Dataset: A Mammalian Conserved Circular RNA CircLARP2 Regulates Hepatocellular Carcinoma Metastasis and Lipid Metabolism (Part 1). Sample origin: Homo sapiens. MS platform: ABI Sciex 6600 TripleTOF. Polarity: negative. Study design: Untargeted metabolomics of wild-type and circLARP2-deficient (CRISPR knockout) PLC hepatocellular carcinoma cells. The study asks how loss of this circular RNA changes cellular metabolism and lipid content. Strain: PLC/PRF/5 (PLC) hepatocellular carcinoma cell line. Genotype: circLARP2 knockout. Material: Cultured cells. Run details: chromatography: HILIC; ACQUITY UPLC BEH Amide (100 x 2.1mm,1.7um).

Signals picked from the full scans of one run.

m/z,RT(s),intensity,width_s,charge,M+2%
709.019,316,1.7e3,12,-,-
713.798,316,1.5e3,8,-,-
1178.559,316,1.2e3,8,-,-
594.066,316,1.2e3,8,-,-
568.002,316,1.1e3,7,-,-
959.002,316,1.1e3,7,-,-
815.026,316,1.1e3,4,-,-
373.014,316,2.7e3,7,-,-
1150.982,316,2.3e3,5,-,-
143.509,316,1.7e3,5,-,-
515.034,316,1.4e3,2,-,-
430.065,316,1.4e3,5,-,-
719.322,316,1.2e3,7,-,-
776.055,316,1.2e3,7,-,-
284.050,316,1.2e3,5,-,-
1060.013,316,1.2e3,14,-,-
217.003,316,1.2e3,11,-,-
1138.034,316,1.1e3,11,-,-
1056.022,316,1.1e3,10,-,-
1070.049,316,9.3e2,6,-,-
1152.709,316,9.2e2,3,-,-
1029.054,316,9.2e2,5,-,-
538.027,316,9.2e2,5,-,-
485.000,317,3.9e3,4,-,-
619.013,317,3.0e3,11,-,-
876.296,317,2.8e3,9,-,-
1019.002,317,2.6e3,5,-,-
1151.010,317,2.5e3,15,1,-
850.049,317,2.1e3,2,-,-
209.003,317,1.9e3,15,-,-
854.978,317,1.7e3,21,-,-
865.031,317,1.6e3,5,-,-
545.001,317,1.5e3,3,-,-
538.015,317,1.4e3,13,-,-
772.967,317,1.4e3,4,-,-
591.050,317,1.3e3,5,-,-
838.526,317,1.2e3,3,-,-
974.032,317,1.2e3,11,-,-
1015.051,317,1.2e3,6,-,-
433.028,317,1.2e3,5,-,-
381.014,317,1.2e3,3,-,-
679.034,317,1.2e3,6,-,-
851.023,317,9.3e2,4,-,-
867.011,317,9.3e2,6,-,-
692.979,317,9.3e2,3,-,-
1085.524,317,9.3e2,3,-,-
1107.983,317,9.3e2,4,-,-
905.014,317,4.0e3,9,-,-
861.991,317,3.0e3,3,-,-
1069.012,317,3.0e3,7,-,-
1018.975,317,1.8e3,5,-,-
1141.059,317,1.4e3,5,-,-
390.651,317,1.2e3,9,-,-
896.986,317,1.1e3,6,-,-
222.330,318,4.3e3,5,-,-
308.034,318,3.8e3,9,3,-
779.992,318,2.2e3,3,-,-
537.007,318,2.2e3,8,-,-
1100.991,318,2.1e3,17,-,-
468.564,318,1.9e3,7,-,-
1051.027,318,1.3e3,5,-,-
958.963,318,1.3e3,11,-,-
1040.989,318,1.1e3,7,-,-
509.023,319,7.7e3,10,-,-
1128.017,319,1.7e3,3,-,-
1082.992,319,1.6e3,4,-,-
713.784,319,1.2e3,6,-,-
1190.011,319,1.1e3,11,-,-
896.005,319,1.1e3,5,-,-
1091.948,319,1.0e3,4,-,-
650.986,319,1.0e3,3,-,-
855.990,319,1.0e3,12,-,-
1061.032,319,1.0e3,7,-,-
526.983,319,2.7e3,10,-,-
732.022,319,2.5e3,12,-,-
173.056,319,2.4e3,4,-,-
814.011,319,1.8e3,9,-,-
538.003,319,1.8e3,3,-,-
374.006,319,1.5e3,7,-,-
141.585,319,1.5e3,8,-,-
876.265,319,1.2e3,6,-,-
473.026,319,1.1e3,6,-,-
688.076,319,1.1e3,11,-,-
328.988,320,8.5e3,6,-,-
741.004,320,2.5e3,11,-,-
335.031,320,1.8e3,5,-,-
155.044,320,1.2e3,3,-,-
444.080,320,1.1e3,4,-,-
978.017,320,1.1e3,15,1,-
690.093,320,1.1e3,5,-,-
144.026,320,1.1e3,9,-,-
873.027,320,1.0e3,5,-,-
404.002,320,1.0e3,5,-,-
988.025,320,1.0e3,6,-,-
620.011,320,1.0e3,5,-,-
1141.000,320,1.0e3,4,-,-
745.049,320,9.3e2,9,-,-
961.565,321,3.6e3,4,-,-
850.031,321,2.6e3,5,-,-
654.024,321,2.5e3,4,-,-
